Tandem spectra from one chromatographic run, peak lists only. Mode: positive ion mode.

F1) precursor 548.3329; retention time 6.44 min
(548.3361 100%);(513.8357 9%);(513.3187 15%);(512.8256 60%);(512.3236 42%);(483.7942 9%);(447.3374 8%);(442.8833 8%);(415.8846 8%);(399.8544 9%);(372.8886 9%);(368.0675 9%);(345.8727 12%);(327.8754 10%);(287.8809 10%);(230.1175 9%);(227.1791 9%);(104.1186 9%)

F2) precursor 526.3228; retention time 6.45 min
(526.3217 100%);(491.3071 18%);(490.8077 23%);(490.3112 66%);(393.8031 8%);(369.1791 8%);(362.3156 7%);(341.9021 8%);(329.1939 7%);(327.8931 7%);(313.9200 7%);(313.1831 8%);(298.7237 8%);(280.9344 8%);(262.0635 8%);(232.9318 8%);(175.1473 7%);(104.0313 8%)

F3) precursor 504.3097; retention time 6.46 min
(504.3091 100%);(469.4118 16%);(469.2908 15%);(468.7987 52%);(468.2992 86%);(443.3223 16%);(439.2818 21%);(361.8768 16%);(349.2018 15%);(322.8943 15%);(299.8982 16%);(290.1552 15%);(274.9853 15%);(266.9909 15%);(175.0861 16%);(169.0142 16%);(136.0690 16%);(97.1067 15%)

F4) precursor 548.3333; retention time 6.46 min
(548.3333 100%);(515.2780 10%);(513.3168 17%);(512.8221 20%);(512.3242 73%);(483.7938 10%);(457.8463 10%);(405.2264 12%);(364.1987 10%);(351.1868 9%);(351.1608 10%);(323.8524 9%);(283.9110 9%);(267.1794 9%);(201.0915 14%);(181.0874 9%);(102.0698 9%);(97.1028 9%)

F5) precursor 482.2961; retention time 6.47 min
(482.2921 100%);(447.7870 18%);(447.2751 20%);(446.7823 30%);(446.2874 33%);(443.2805 12%);(425.2895 13%);(372.3703 12%);(354.8247 12%);(354.1622 14%);(309.3000 16%);(302.8782 16%);(287.1324 12%);(248.1076 12%);(201.0985 13%);(173.0945 12%);(153.0680 14%);(81.0729 16%)

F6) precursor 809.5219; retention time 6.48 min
(809.5208 100%);(744.3785 1%);(739.5109 2%);(738.5225 3%);(737.5024 7%);(708.0598 1%);(631.1959 1%);(615.9118 1%);(604.7587 1%);(600.1818 1%);(571.7157 1%);(559.3488 1%);(459.3105 1%);(444.0172 1%);(201.0604 1%);(131.0721 1%);(129.1008 2%);(120.0899 1%)

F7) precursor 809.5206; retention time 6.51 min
(809.5215 100%);(806.8377 1%);(771.0152 1%);(760.6837 1%);(739.5038 1%);(738.5059 3%);(737.5962 1%);(737.4997 7%);(592.2114 1%);(546.1735 1%);(530.7848 1%);(427.3332 1%);(387.6609 1%);(381.8587 1%);(215.1417 1%);(130.0681 1%);(129.1063 1%);(115.1040 1%)

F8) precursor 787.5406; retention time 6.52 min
(610.2217 10%);(601.2194 15%);(587.2776 11%);(586.9212 12%);(577.2522 10%);(540.3631 11%);(509.2036 12%);(508.8179 10%);(479.1826 12%);(303.1063 11%);(175.1352 16%);(171.1087 10%);(159.1052 10%);(131.0723 100%);(117.0924 18%);(116.0786 10%);(103.0792 12%);(97.0661 12%)

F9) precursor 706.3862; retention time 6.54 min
(706.3860 100%);(703.4409 6%);(589.7426 7%);(501.5667 7%);(494.2564 7%);(489.7852 8%);(453.7678 7%);(446.8537 6%);(416.2371 7%);(410.0831 6%);(395.1930 7%);(353.2202 6%);(344.9561 7%);(255.1808 7%);(229.2029 7%);(218.1674 8%);(130.0886 7%);(107.0846 7%)

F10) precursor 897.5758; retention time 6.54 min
(897.5771 100%);(875.4805 10%);(795.6183 10%);(773.6458 10%);(766.7000 11%);(687.3303 14%);(680.0844 12%);(661.3140 10%);(616.6082 11%);(375.2106 11%);(357.1916 11%);(298.1125 10%);(279.1115 10%);(236.8407 11%);(213.1405 12%);(124.0765 10%);(110.0674 10%);(81.0371 10%)

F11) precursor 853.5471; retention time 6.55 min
(853.5425 100%);(821.7008 9%);(782.5316 9%);(736.4222 11%);(722.4201 9%);(664.7078 10%);(656.7313 9%);(639.9116 8%);(634.7424 8%);(595.8993 9%);(566.8166 9%);(540.9553 8%);(536.2725 8%);(486.2763 8%);(447.2404 10%);(434.9824 8%);(229.0826 9%);(155.0766 8%)

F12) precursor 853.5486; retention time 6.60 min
(853.5477 100%);(839.2950 4%);(808.0150 4%);(796.5508 4%);(696.7133 4%);(656.6662 4%);(655.9431 4%);(638.5306 4%);(618.7040 4%);(577.2013 4%);(458.3025 4%);(429.4245 4%);(354.2041 4%);(261.2216 4%);(244.1349 5%);(167.1331 4%);(117.0963 4%);(90.9812 4%)

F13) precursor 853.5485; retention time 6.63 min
(853.5501 100%);(744.3373 6%);(697.7265 6%);(668.8824 6%);(666.4631 7%);(660.9933 7%);(614.9374 7%);(591.2365 6%);(577.7699 8%);(559.4962 6%);(559.2469 6%);(511.7924 6%);(488.7748 7%);(316.9925 6%);(298.1234 6%);(241.1683 6%);(123.1198 6%);(86.0608 9%)

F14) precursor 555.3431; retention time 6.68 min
(555.3423 100%);(520.3364 16%);(519.8324 31%);(519.3292 90%);(490.3235 8%);(457.3279 8%);(456.2827 8%);(424.3351 8%);(384.0223 8%);(369.9615 8%);(337.2044 15%);(304.1321 8%);(221.1699 9%);(204.1366 8%);(201.0945 9%);(197.0986 8%);(168.0800 8%);(153.0583 8%)

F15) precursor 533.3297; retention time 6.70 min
(533.3286 100%);(515.3459 9%);(499.7919 8%);(498.3255 44%);(497.8234 71%);(497.3180 57%);(481.8065 8%);(450.8365 10%);(431.4613 8%);(420.8409 9%);(389.3228 9%);(359.8665 8%);(357.9660 9%);(306.2470 8%);(296.2037 10%);(259.1324 9%);(201.0944 8%);(145.0762 9%)

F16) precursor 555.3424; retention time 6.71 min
(555.3417 100%);(520.3372 22%);(519.8325 62%);(519.3279 46%);(484.7739 8%);(439.9219 8%);(413.3343 7%);(396.8308 7%);(384.0572 7%);(381.0286 7%);(353.8818 7%);(334.8956 8%);(305.1625 7%);(292.9093 8%);(287.2133 7%);(259.1497 8%);(181.0755 7%);(131.0723 10%)

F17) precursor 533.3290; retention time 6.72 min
(533.3290 100%);(522.7644 13%);(499.3965 12%);(498.3203 35%);(497.8197 39%);(497.3220 74%);(474.3002 13%);(468.3100 17%);(402.2906 12%);(399.3058 13%);(307.1382 11%);(273.1458 11%);(259.1381 13%);(193.1238 11%);(174.0833 12%);(166.0911 12%);(136.0853 11%);(117.0940 11%)

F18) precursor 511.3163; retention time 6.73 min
(511.3183 100%);(482.8106 11%);(475.8090 25%);(475.3025 52%);(458.8509 12%);(393.4364 14%);(362.8949 12%);(350.2079 10%);(337.2001 16%);(333.0029 10%);(313.2020 13%);(312.9065 12%);(270.0890 12%);(230.1175 23%);(229.0134 11%);(194.1113 10%);(159.0427 13%);(150.0603 10%)

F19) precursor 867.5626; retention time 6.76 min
(867.5634 100%);(797.5750 2%);(796.5586 3%);(795.5424 4%);(793.8425 2%);(717.6678 1%);(699.2493 1%);(680.2353 1%);(600.9963 2%);(576.3175 1%);(574.2577 1%);(552.3102 1%);(527.7856 2%);(512.8447 1%);(385.2231 2%);(179.1427 2%);(159.0930 1%);(102.0599 1%)

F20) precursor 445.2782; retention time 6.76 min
(445.2763 100%);(409.7615 17%);(409.2715 32%);(408.1092 11%);(373.8375 12%);(347.8646 12%);(327.2062 11%);(319.0660 11%);(269.9422 11%);(246.9319 12%);(244.9118 10%);(213.1058 27%);(209.0940 12%);(182.0921 13%);(178.0879 11%);(173.0858 14%);(171.7858 12%);(133.1195 12%)

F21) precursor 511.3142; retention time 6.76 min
(511.3125 100%);(482.8188 9%);(475.8046 11%);(475.3102 17%);(464.2495 9%);(442.8499 9%);(412.8397 9%);(351.1824 11%);(329.8907 9%);(295.2087 10%);(261.0800 9%);(246.1326 9%);(154.0807 11%);(139.0770 9%);(138.0661 12%);(133.0507 9%);(129.0772 9%);(93.0711 10%)

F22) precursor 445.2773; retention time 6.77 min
(445.2746 100%);(409.2641 48%);(408.3464 13%);(403.2606 13%);(401.1675 13%);(380.3306 14%);(341.8622 13%);(255.1781 15%);(244.9057 14%);(236.2998 21%);(202.1107 15%);(187.0751 12%);(174.0968 14%);(173.0844 12%);(153.0805 14%);(135.1202 13%);(132.0232 15%);(118.9947 12%)

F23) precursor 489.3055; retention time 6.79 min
(489.2986 100%);(453.2930 12%);(431.2182 11%);(370.1924 13%);(369.1946 22%);(355.2193 12%);(351.1780 16%);(335.1835 19%);(315.1903 14%);(310.8286 11%);(288.9232 12%);(283.1115 11%);(273.1329 12%);(256.8956 13%);(210.1072 13%);(175.1397 12%);(139.0747 11%);(119.0880 11%)

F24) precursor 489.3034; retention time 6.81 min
(489.3047 100%);(460.3305 9%);(421.1884 9%);(420.1748 10%);(388.2259 10%);(345.1414 10%);(342.7929 9%);(337.9554 10%);(335.1924 10%);(322.8950 10%);(287.1296 9%);(225.1256 9%);(215.1773 12%);(163.1506 10%);(129.1045 9%);(119.0859 10%);(88.0510 9%);(79.0684 17%)

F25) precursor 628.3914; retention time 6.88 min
(628.3857 100%);(593.3915 12%);(592.8796 32%);(592.3830 41%);(527.2913 11%);(505.3239 12%);(498.3135 12%);(446.4761 14%);(430.8219 12%);(408.8365 13%);(371.2591 11%);(357.8460 12%);(342.8810 11%);(331.2323 12%);(218.9371 12%);(189.1089 11%);(157.0535 12%);(131.0724 12%)

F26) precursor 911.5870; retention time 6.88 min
(911.5952 100%);(851.9955 6%);(818.7297 6%);(763.2040 6%);(754.1420 6%);(704.7944 5%);(671.1686 6%);(644.3755 6%);(642.3032 5%);(622.9932 5%);(601.0891 8%);(508.8100 5%);(443.1722 5%);(371.2361 6%);(201.1228 6%);(158.9651 5%);(136.0599 6%);(115.0743 7%)

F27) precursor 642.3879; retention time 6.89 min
(639.9038 9%);(588.7954 9%);(558.8563 11%);(555.3740 22%);(554.8736 30%);(554.3681 100%);(520.3270 9%);(472.0261 9%);(434.3156 9%);(407.8564 9%);(394.8734 10%);(291.2062 9%);(276.1971 9%);(252.1469 10%);(211.9553 10%);(174.0443 10%);(117.0618 9%);(103.0827 9%)

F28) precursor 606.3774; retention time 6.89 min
(606.3757 100%);(571.8637 11%);(571.3657 12%);(570.8694 26%);(570.3668 32%);(471.7065 7%);(462.3369 7%);(446.1989 7%);(419.2076 7%);(414.2850 7%);(385.2270 10%);(381.3392 7%);(259.1371 11%);(221.1611 7%);(212.9579 8%);(161.1532 8%);(137.1333 7%);(131.0725 11%)

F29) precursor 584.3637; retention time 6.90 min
(584.3621 100%);(560.4600 6%);(549.8441 7%);(549.3563 11%);(548.8566 33%);(548.3553 34%);(487.4392 7%);(479.2620 6%);(450.8130 9%);(428.8971 6%);(428.3045 6%);(423.2917 6%);(384.3108 6%);(360.3700 7%);(321.8917 6%);(312.9068 7%);(277.2220 6%);(145.0667 6%)

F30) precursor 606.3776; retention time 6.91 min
(606.3799 100%);(571.8764 8%);(571.3712 23%);(570.8701 20%);(570.3661 60%);(528.8051 7%);(470.3479 7%);(468.3108 8%);(458.3195 9%);(424.1269 7%);(403.2329 8%);(367.1798 7%);(332.1661 9%);(327.8589 7%);(319.2313 8%);(303.1903 7%);(181.0851 7%);(154.0759 8%)

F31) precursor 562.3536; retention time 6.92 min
(562.3489 100%);(560.8182 7%);(527.3375 10%);(526.8960 8%);(526.8477 42%);(526.3425 42%);(464.2414 6%);(420.8417 8%);(417.4880 6%);(417.3134 6%);(390.1397 6%);(372.1716 7%);(288.1579 8%);(256.8639 7%);(232.1199 8%);(201.0919 6%);(189.0790 7%);(183.0943 9%)

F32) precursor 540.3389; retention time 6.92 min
(540.3390 79%);(505.8237 11%);(505.3214 21%);(504.8300 42%);(504.3296 100%);(394.8461 11%);(359.3559 11%);(337.1993 16%);(303.1869 11%);(289.1644 11%);(281.1549 11%);(246.1424 12%);(195.1267 19%);(181.0824 11%);(161.0372 11%);(160.0549 11%);(131.0739 19%);(109.1062 12%)

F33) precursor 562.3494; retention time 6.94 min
(562.3486 100%);(559.3821 8%);(538.7936 6%);(527.8491 6%);(527.4061 6%);(527.3467 11%);(526.8423 34%);(526.3425 36%);(497.3110 6%);(453.8143 6%);(447.2572 6%);(430.1532 7%);(417.1257 6%);(416.9796 7%);(335.1227 6%);(294.9698 7%);(161.0167 6%);(103.0826 8%)

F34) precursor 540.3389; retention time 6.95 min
(540.3348 100%);(511.3506 7%);(505.3198 11%);(504.8295 17%);(504.5495 7%);(504.3246 59%);(490.3396 7%);(478.3741 6%);(446.8495 7%);(407.9081 6%);(388.9579 6%);(387.3561 7%);(302.1509 7%);(301.1418 7%);(230.1205 7%);(201.0934 10%);(131.0722 9%);(103.0749 7%)

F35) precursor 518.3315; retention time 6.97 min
(518.3348 100%);(515.3036 11%);(483.3200 17%);(482.8253 24%);(482.3182 50%);(359.2549 15%);(347.1838 12%);(340.9667 14%);(333.0876 11%);(326.1723 11%);(301.1431 17%);(261.0531 13%);(230.1231 11%);(226.8947 11%);(196.0884 13%);(145.0806 12%);(97.9956 12%);(97.0690 12%)

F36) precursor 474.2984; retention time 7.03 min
(474.2968 100%);(458.1526 22%);(439.2863 30%);(438.7861 44%);(438.2891 81%);(437.2116 17%);(420.1885 18%);(409.8496 16%);(373.1302 18%);(355.1216 16%);(333.8377 18%);(297.0651 43%);(290.1717 16%);(279.0501 31%);(230.1187 20%);(157.1057 15%);(153.0704 18%);(84.9669 19%)

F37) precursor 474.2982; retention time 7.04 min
(474.2983 100%);(439.2996 21%);(438.7928 21%);(438.2892 53%);(389.2488 9%);(373.1391 9%);(361.9524 9%);(360.0148 10%);(336.8860 9%);(329.8809 15%);(313.2035 9%);(305.2805 9%);(301.1508 10%);(297.0649 12%);(259.1336 16%);(244.9177 8%);(225.1740 8%);(194.1085 13%)

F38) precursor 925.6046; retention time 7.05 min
(925.6054 100%);(923.0063 4%);(922.0119 10%);(853.6010 4%);(853.5827 4%);(787.1345 5%);(730.7845 3%);(727.8426 3%);(604.7932 3%);(588.2034 3%);(513.2763 3%);(458.8336 3%);(446.8871 4%);(442.2974 3%);(356.1552 3%);(302.1478 3%);(301.1414 17%);(240.9270 4%)

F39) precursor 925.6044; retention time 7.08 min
(925.6071 100%);(924.0111 5%);(923.0198 7%);(922.0011 14%);(853.5761 7%);(808.6916 4%);(780.2228 5%);(774.8680 5%);(727.2850 5%);(714.2255 4%);(712.1763 5%);(618.3765 5%);(603.6888 5%);(571.8016 5%);(527.2782 5%);(302.1534 7%);(301.1414 17%);(136.0783 4%)

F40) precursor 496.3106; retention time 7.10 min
(496.3112 100%);(493.2188 10%);(467.8029 9%);(467.3144 9%);(400.8290 8%);(362.9899 8%);(357.2483 9%);(357.2220 13%);(348.4099 11%);(331.1774 9%);(310.9722 9%);(301.1495 14%);(267.2251 8%);(264.1727 9%);(247.2037 9%);(246.0829 9%);(157.1258 8%);(90.9830 18%)

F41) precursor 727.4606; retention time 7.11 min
(727.4585 100%);(724.4650 4%);(675.1276 4%);(650.7596 4%);(549.7857 4%);(500.2101 4%);(490.0804 4%);(449.8231 4%);(441.8173 4%);(440.3018 5%);(393.1411 4%);(383.2164 4%);(376.2359 4%);(363.2210 4%);(358.8846 4%);(358.1694 4%);(315.1896 4%);(162.9930 4%)

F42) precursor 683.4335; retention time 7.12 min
(683.4346 100%);(680.4268 9%);(679.9336 10%);(650.4053 5%);(644.4169 5%);(545.8593 3%);(540.7761 4%);(491.7988 4%);(460.3604 4%);(459.8231 3%);(392.8181 3%);(299.9212 3%);(242.0181 4%);(239.0859 3%);(189.1146 4%);(177.1291 4%);(133.0898 3%);(101.1003 3%)

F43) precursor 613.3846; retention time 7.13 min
(613.3867 100%);(611.3713 5%);(579.3708 6%);(578.8713 6%);(578.3784 24%);(577.8817 42%);(577.3737 42%);(450.8261 5%);(359.2358 6%);(335.1280 11%);(306.8357 5%);(301.1440 7%);(281.1383 6%);(235.0731 5%);(230.1162 5%);(177.0391 5%);(131.0715 15%);(88.0491 5%)

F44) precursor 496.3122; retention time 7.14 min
(496.3147 100%);(467.8095 22%);(467.3069 33%);(458.7978 15%);(447.2586 12%);(411.3409 13%);(410.8371 11%);(398.8526 12%);(390.3440 11%);(357.2271 19%);(339.2265 21%);(332.2277 13%);(327.1850 11%);(300.1519 11%);(290.1050 12%);(173.0493 12%);(158.9637 13%);(149.0978 11%)

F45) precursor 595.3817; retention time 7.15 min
(595.3809 100%);(592.3813 4%);(591.8744 5%);(561.8534 3%);(555.8732 4%);(532.4218 3%);(514.7729 3%);(509.2688 5%);(421.8897 3%);(360.2074 3%);(357.2319 5%);(355.1807 3%);(325.1811 3%);(315.1435 3%);(314.2224 5%);(243.1209 4%);(227.1221 3%);(167.0352 3%)

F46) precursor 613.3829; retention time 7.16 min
(613.3854 100%);(611.3892 9%);(611.3410 9%);(578.3774 17%);(578.1656 10%);(577.8754 44%);(577.3745 67%);(576.6990 9%);(345.2453 10%);(339.2132 7%);(323.2696 8%);(314.2689 8%);(272.9421 8%);(242.9246 8%);(181.1437 7%);(131.0728 13%);(117.0922 10%);(89.0631 7%)

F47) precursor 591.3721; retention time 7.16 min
(591.3701 100%);(556.8649 10%);(556.3666 8%);(555.8596 35%);(555.3606 76%);(497.3285 7%);(485.9433 7%);(469.3000 7%);(459.2556 8%);(353.3660 7%);(329.8905 8%);(314.2149 7%);(313.2196 9%);(301.1406 8%);(294.9051 7%);(293.2347 7%);(131.0753 7%);(113.0319 10%)

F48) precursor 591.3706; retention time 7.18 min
(591.3721 100%);(589.3773 9%);(573.4004 7%);(556.8817 6%);(556.3621 20%);(555.8576 21%);(555.3585 31%);(555.1402 7%);(473.8372 7%);(443.8000 6%);(339.2269 8%);(322.8755 7%);(311.2561 7%);(301.1478 7%);(131.0714 10%);(125.0772 6%);(117.0940 11%);(103.0806 11%)

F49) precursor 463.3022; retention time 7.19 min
(463.3022 100%);(443.8083 7%);(437.0623 7%);(403.1788 10%);(393.1933 8%);(377.1882 10%);(355.1321 7%);(327.1870 7%);(321.2259 7%);(299.9001 7%);(271.1683 7%);(256.2172 7%);(245.1482 8%);(185.1225 7%);(178.9910 6%);(128.0466 8%);(111.0457 7%);(107.0950 8%)

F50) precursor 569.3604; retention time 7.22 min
(569.3580 100%);(561.3317 6%);(540.8538 7%);(533.8496 15%);(533.3480 36%);(506.0746 5%);(472.8087 6%);(440.3316 5%);(394.8383 6%);(393.4334 5%);(339.2176 6%);(321.2148 7%);(298.9890 6%);(291.2280 8%);(234.9056 6%);(209.1173 5%);(150.1044 6%);(117.0913 5%)

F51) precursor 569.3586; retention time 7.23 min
(569.3561 100%);(557.3441 5%);(541.3651 7%);(540.8516 10%);(534.8470 6%);(533.8528 5%);(533.3485 7%);(468.2642 4%);(419.2253 7%);(361.1894 4%);(357.2323 4%);(301.1415 12%);(235.0943 4%);(234.8962 4%);(209.0998 5%);(189.1363 5%);(131.0736 4%);(117.1015 5%)

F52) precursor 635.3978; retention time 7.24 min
(635.3963 100%);(633.4083 10%);(606.8958 14%);(599.8861 9%);(599.6863 10%);(543.0154 10%);(542.3995 10%);(538.6605 10%);(452.2874 9%);(375.2564 11%);(357.2326 32%);(355.2180 12%);(339.2190 25%);(337.1098 10%);(321.2115 12%);(302.1595 9%);(265.1883 10%);(168.0544 10%)

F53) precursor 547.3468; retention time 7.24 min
(547.3442 100%);(529.3717 7%);(518.8348 10%);(518.3541 9%);(512.8358 11%);(511.8416 10%);(511.3401 9%);(493.3161 8%);(492.3231 7%);(429.7992 7%);(362.9142 6%);(345.2375 15%);(187.1050 6%);(175.1334 13%);(174.0968 6%);(131.0747 8%);(115.0808 7%);(99.0895 7%)

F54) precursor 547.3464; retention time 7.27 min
(547.3467 100%);(518.8445 9%);(518.3490 7%);(511.8331 10%);(503.3090 4%);(493.3035 4%);(453.2979 4%);(409.3267 4%);(377.8607 4%);(375.2054 4%);(345.2382 8%);(324.3964 4%);(317.1561 7%);(249.0824 4%);(247.0629 4%);(133.0919 4%);(117.0789 4%);(103.0417 4%)

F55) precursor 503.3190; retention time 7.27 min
(503.3148 100%);(500.2408 9%);(467.9271 10%);(467.8121 30%);(467.3093 66%);(422.9724 8%);(421.2774 10%);(405.2025 9%);(382.8465 10%);(358.2594 11%);(340.1841 9%);(302.1729 10%);(259.1465 9%);(202.1077 8%);(201.0042 8%);(184.0231 9%);(181.0794 10%);(166.1218 9%)

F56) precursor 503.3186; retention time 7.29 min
(503.3201 100%);(468.3002 16%);(467.8084 61%);(467.3085 81%);(466.3289 11%);(464.8747 9%);(374.8603 10%);(339.2168 12%);(310.9930 10%);(266.9163 10%);(225.0954 9%);(193.9424 9%);(189.0869 10%);(181.1675 11%);(180.9831 9%);(169.0452 10%);(159.1254 9%);(90.9810 11%)

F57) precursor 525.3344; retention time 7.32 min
(525.3335 100%);(505.7788 8%);(496.3310 13%);(485.7991 8%);(483.1387 10%);(479.7931 8%);(431.0489 9%);(417.8330 8%);(389.8450 8%);(371.0753 8%);(308.3172 9%);(252.1637 9%);(238.1215 7%);(174.0968 8%);(174.0758 8%);(117.0941 7%);(87.0465 9%);(55.9420 9%)

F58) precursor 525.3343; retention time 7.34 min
(525.3345 100%);(496.8399 7%);(496.3239 10%);(489.3198 4%);(459.4948 4%);(427.1495 5%);(389.2189 7%);(375.2382 4%);(355.2225 6%);(339.2613 4%);(316.0410 5%);(292.9034 5%);(256.2782 5%);(246.1487 5%);(242.9095 5%);(225.0659 4%);(221.7677 5%);(214.9236 5%)

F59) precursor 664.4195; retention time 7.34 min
(664.4196 100%);(635.1193 8%);(629.4133 15%);(628.9120 28%);(628.4100 25%);(489.0076 10%);(375.2344 7%);(364.1767 7%);(363.1872 9%);(345.2461 8%);(345.2042 7%);(277.2155 8%);(230.1222 14%);(175.1345 7%);(174.0943 8%);(148.0751 7%);(131.0704 11%);(87.0576 9%)

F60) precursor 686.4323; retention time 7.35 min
(686.4334 100%);(683.4307 25%);(650.9237 23%);(650.4222 39%);(648.5914 10%);(646.4062 10%);(581.0045 10%);(526.5629 10%);(502.8239 10%);(489.8300 14%);(428.9798 10%);(332.1298 10%);(301.1342 11%);(171.1273 10%);(135.0971 10%);(131.0741 20%);(129.1090 11%);(89.0574 11%)

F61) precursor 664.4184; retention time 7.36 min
(664.4156 100%);(629.4030 13%);(628.9139 21%);(628.4062 30%);(496.8731 6%);(489.9404 6%);(411.7404 6%);(373.4154 6%);(362.3582 7%);(343.2205 7%);(323.2525 7%);(304.1986 8%);(264.1731 6%);(259.1375 8%);(231.0642 7%);(209.1260 7%);(174.0472 6%);(131.0703 6%)

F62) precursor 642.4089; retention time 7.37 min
(642.4089 100%);(640.4078 9%);(639.4089 14%);(608.4033 6%);(607.4026 10%);(606.8937 29%);(606.4015 30%);(441.8096 6%);(366.1380 6%);(357.2311 11%);(344.2348 6%);(343.2233 15%);(341.2180 6%);(307.1006 17%);(197.1229 6%);(174.0393 8%);(131.0717 10%);(99.0857 7%)

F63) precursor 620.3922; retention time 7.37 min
(620.3937 100%);(585.3795 13%);(584.8835 36%);(584.3880 49%);(558.0211 16%);(540.0085 17%);(477.9901 11%);(475.9941 17%);(443.2607 8%);(425.0447 8%);(413.9833 8%);(393.9690 18%);(331.9517 10%);(321.2356 15%);(269.9394 8%);(268.9366 9%);(250.9722 10%);(125.9922 8%)

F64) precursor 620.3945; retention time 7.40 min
(620.3925 100%);(618.3529 8%);(592.2905 10%);(584.8843 22%);(584.8165 9%);(584.3819 41%);(558.0129 19%);(540.0092 23%);(477.9863 8%);(475.9837 9%);(418.1177 9%);(393.9745 13%);(371.9774 9%);(291.9442 7%);(225.0987 8%);(177.1237 7%);(131.0720 13%);(115.0808 8%)

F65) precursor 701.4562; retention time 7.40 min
(701.4537 100%);(699.4268 6%);(613.4169 6%);(612.9176 14%);(612.4103 10%);(586.8264 6%);(572.7427 6%);(546.8023 6%);(393.8551 6%);(379.1453 6%);(255.1544 6%);(226.0272 6%);(199.1122 6%);(191.0880 6%);(175.1349 6%);(158.9694 6%);(152.0566 6%);(117.0909 9%)

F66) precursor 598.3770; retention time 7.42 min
(598.3792 100%);(562.8711 28%);(562.3676 31%);(533.3344 6%);(492.5118 6%);(413.5077 6%);(357.2251 6%);(327.2220 8%);(322.1729 6%);(321.2440 10%);(273.1882 6%);(259.1351 5%);(246.1293 6%);(129.1064 6%);(117.0938 6%);(115.0805 6%);(103.0764 6%);(86.0993 6%)

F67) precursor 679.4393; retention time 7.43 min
(679.4410 100%);(677.9036 4%);(677.4370 8%);(676.3976 5%);(670.8920 6%);(623.0217 5%);(603.3661 4%);(601.4047 5%);(590.0849 5%);(538.2673 5%);(527.8121 4%);(483.2645 5%);(372.1360 4%);(365.9000 5%);(349.1778 4%);(273.9247 6%);(269.0769 5%);(168.1133 6%)

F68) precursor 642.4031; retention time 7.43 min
(642.4040 100%);(640.8517 7%);(639.4886 6%);(639.4096 6%);(614.4157 10%);(613.3956 9%);(606.3922 9%);(603.3730 6%);(582.0576 7%);(454.9157 7%);(366.1320 8%);(365.2311 6%);(337.2021 7%);(337.1071 7%);(327.2289 8%);(293.1288 7%);(214.1434 7%);(172.0930 7%)

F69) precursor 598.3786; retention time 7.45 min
(598.3764 100%);(569.3589 4%);(563.3676 10%);(562.3704 6%);(559.1462 4%);(533.8406 4%);(490.8012 4%);(371.2409 4%);(348.8582 4%);(321.2457 4%);(314.1591 5%);(298.2509 5%);(292.2376 4%);(220.0415 4%);(189.0948 5%);(172.1132 5%);(129.0995 7%);(99.0853 5%)

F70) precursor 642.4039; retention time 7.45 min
(642.4039 100%);(639.4481 5%);(613.4037 9%);(606.3998 4%);(606.3855 6%);(591.3794 5%);(545.1377 4%);(478.9649 4%);(474.1132 4%);(460.8195 4%);(394.2722 4%);(233.1774 4%);(214.1577 4%);(175.0340 4%);(166.0626 4%);(153.0579 4%);(117.0938 7%);(91.9467 4%)

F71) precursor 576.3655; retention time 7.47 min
(576.3660 100%);(548.3087 5%);(547.7223 4%);(547.3577 6%);(540.8505 6%);(540.3521 4%);(505.3326 4%);(433.2415 5%);(375.1892 4%);(342.8806 4%);(320.8936 4%);(317.1915 3%);(301.1370 8%);(261.0830 3%);(205.1100 4%);(131.0700 5%);(117.0919 10%);(103.0483 3%)

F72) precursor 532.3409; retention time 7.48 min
(532.3392 73%);(503.3001 11%);(497.8328 10%);(497.3344 19%);(497.1591 11%);(496.8350 46%);(496.3271 100%);(445.9424 12%);(412.1590 11%);(359.2497 18%);(353.2389 10%);(353.1343 10%);(262.9171 11%);(243.1384 12%);(232.9288 10%);(226.8974 12%);(223.1283 11%);(193.0134 12%)

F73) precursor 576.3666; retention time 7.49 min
(576.3676 100%);(547.8557 3%);(547.3647 6%);(545.3757 3%);(540.3546 4%);(463.2392 3%);(433.2416 5%);(427.2642 3%);(375.1970 4%);(317.1546 5%);(301.1432 4%);(293.2043 3%);(267.1634 3%);(209.0710 6%);(175.1407 3%);(173.0701 3%);(139.0582 3%);(137.1055 3%)

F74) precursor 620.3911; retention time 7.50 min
(620.3914 100%);(613.9213 8%);(599.3210 9%);(591.8908 11%);(591.3808 18%);(558.0215 10%);(540.0031 33%);(477.9920 9%);(455.9983 9%);(422.8337 7%);(413.9801 10%);(405.2092 7%);(351.9658 8%);(277.0928 7%);(205.0321 7%);(201.0945 7%);(175.1370 7%);(89.0592 7%)

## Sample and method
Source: Mus musculus
MS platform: maXis
Run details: method: C18 reverse phase, positive ESI LC-MS/MS; material: feces; time: day after treatment: d8; treatment stage: Post-treatment; treatment: drinking water only (control)
Accession: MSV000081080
